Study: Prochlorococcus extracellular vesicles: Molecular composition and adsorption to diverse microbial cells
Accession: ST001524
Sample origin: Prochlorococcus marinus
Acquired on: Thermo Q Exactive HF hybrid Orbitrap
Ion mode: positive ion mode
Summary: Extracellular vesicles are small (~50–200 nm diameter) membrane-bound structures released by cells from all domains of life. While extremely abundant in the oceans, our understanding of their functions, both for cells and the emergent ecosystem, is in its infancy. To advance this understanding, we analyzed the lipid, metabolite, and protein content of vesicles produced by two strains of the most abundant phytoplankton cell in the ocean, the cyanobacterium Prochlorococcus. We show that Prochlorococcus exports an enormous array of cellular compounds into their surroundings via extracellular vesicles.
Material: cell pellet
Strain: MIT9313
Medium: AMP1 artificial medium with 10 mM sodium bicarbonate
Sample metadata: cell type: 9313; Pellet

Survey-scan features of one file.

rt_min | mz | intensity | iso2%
14.30 | 268.014 | 3.1e5 | -
14.30 | 276.196 | 2.0e5 | -
14.30 | 251.991 | 6.5e4 | -
14.32 | 365.957 | 7.8e4 | -
14.35 | 270.279 | 2.3e5 | -
14.35 | 325.030 | 1.5e5 | -
14.35 | 655.832 | 8.4e4 | -
14.35 | 350.964 | 7.2e4 | -
14.36 | 312.041 | 2.9e5 | -
14.36 | 348.967 | 2.4e5 | -
14.36 | 503.294 | 1.3e5 | -
14.36 | 516.851 | 1.2e5 | -
14.36 | 391.284 | 1.0e5 | -
14.36 | 401.869 | 6.4e4 | -
14.36 | 180.054 | 6.2e4 | -
14.36 | 391.094 | 5.8e4 | -
14.36 | 100.040 | 5.6e4 | -
14.36 | 328.995 | 5.5e4 | -
14.39 | 329.991 | 6.1e4 | -
14.42 | 442.883 | 1.4e5 | -
14.44 | 166.046 | 2.3e5 | -
14.44 | 363.960 | 2.3e5 | -
14.44 | 327.993 | 1.7e5 | -
14.46 | 284.004 | 5.9e5 | 32
14.46 | 224.979 | 4.6e5 | -
14.46 | 242.977 | 1.0e5 | -
14.46 | 447.930 | 8.3e4 | -
14.46 | 349.968 | 7.8e4 | -
14.48 | 299.981 | 1.3e5 | -
14.48 | 406.916 | 7.1e4 | -
14.49 | 223.945 | 8.8e4 | -
14.51 | 403.940 | 6.8e4 | -
14.51 | 344.916 | 6.2e4 | -
14.54 | 385.984 | 6.1e4 | -
14.55 | 157.108 | 1.2e5 | -
14.57 | 473.964 | 1.5e5 | -
14.59 | 226.976 | 8.4e4 | -
14.59 | 173.140 | 6.5e4 | -
14.59 | 341.961 | 6.0e4 | -
14.59 | 357.972 | 6.0e4 | -
